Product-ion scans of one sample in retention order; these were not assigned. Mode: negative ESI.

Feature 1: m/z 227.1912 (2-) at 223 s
98.000; 12 | 165.128; 2 | 183.139; 100 | 209.118; 12

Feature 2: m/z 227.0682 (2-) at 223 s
98.000; 12 | 165.128; 2 | 183.139; 100 | 209.118; 12

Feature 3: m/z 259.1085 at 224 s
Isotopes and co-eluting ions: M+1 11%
72.008; 2 | 81.993; 1 | 84.008; 6 | 96.045; 1 | 97.040; 8 | 99.019; 1 | 111.055; 3 | 112.039; 1 | 114.055; 3 | 124.040; 3 | 125.035; 32 | 136.076; 2 | 142.050; 2 | 151.051; 4 | 153.066; 78 | 165.067; 1 | 167.046; 3 | 259.109; 100

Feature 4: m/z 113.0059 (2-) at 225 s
68.995; 100

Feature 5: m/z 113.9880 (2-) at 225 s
68.995; 100 | 69.998; 96 | 113.988; 11

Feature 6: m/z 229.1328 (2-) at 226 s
98.000; 2 | 99.003; 1 | 100.004; 2 | 116.071; 1 | 130.087; 1 | 167.134; 1 | 183.139; 13 | 184.142; 5 | 185.145; 31 | 185.165; 3 | 209.118; 1 | 211.124; 5 | 229.134; 100

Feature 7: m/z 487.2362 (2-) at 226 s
79.956; 5 | 96.959; 53 | 114.055; 1 | 487.238; 100

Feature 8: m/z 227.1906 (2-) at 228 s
98.000; 11 | 165.128; 2 | 183.139; 100 | 209.118; 12

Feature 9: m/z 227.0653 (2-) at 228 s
98.000; 12 | 165.129; 2 | 183.139; 100 | 209.118; 13

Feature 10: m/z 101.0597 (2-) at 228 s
101.060; 100

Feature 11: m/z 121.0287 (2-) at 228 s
91.017; 1 | 92.026; 2 | 93.034; 2 | 95.013; 1 | 108.021; 2 | 121.029; 100

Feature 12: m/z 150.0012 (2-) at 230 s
107.037; 8 | 108.045; 8 | 122.006; 1 | 150.001; 100

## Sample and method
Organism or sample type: Homo sapiens
MS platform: Thermo Q Exactive HF hybrid Orbitrap
Study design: Global polar stool metabolomics in children at high risk of peanut allergy, comparing those who developed peanut allergy with those who stayed tolerant. Stool was sampled in infancy and again in mid-childhood from the same children.
Sample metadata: clinical group: not peanut allergic (tolerant); time: infancy; material: feces; allergic infant: Tolerant infant; chromatography: HILIC; SeQuant ZIC-pHILIC (150 x 2.1 mm,5um)
Dataset: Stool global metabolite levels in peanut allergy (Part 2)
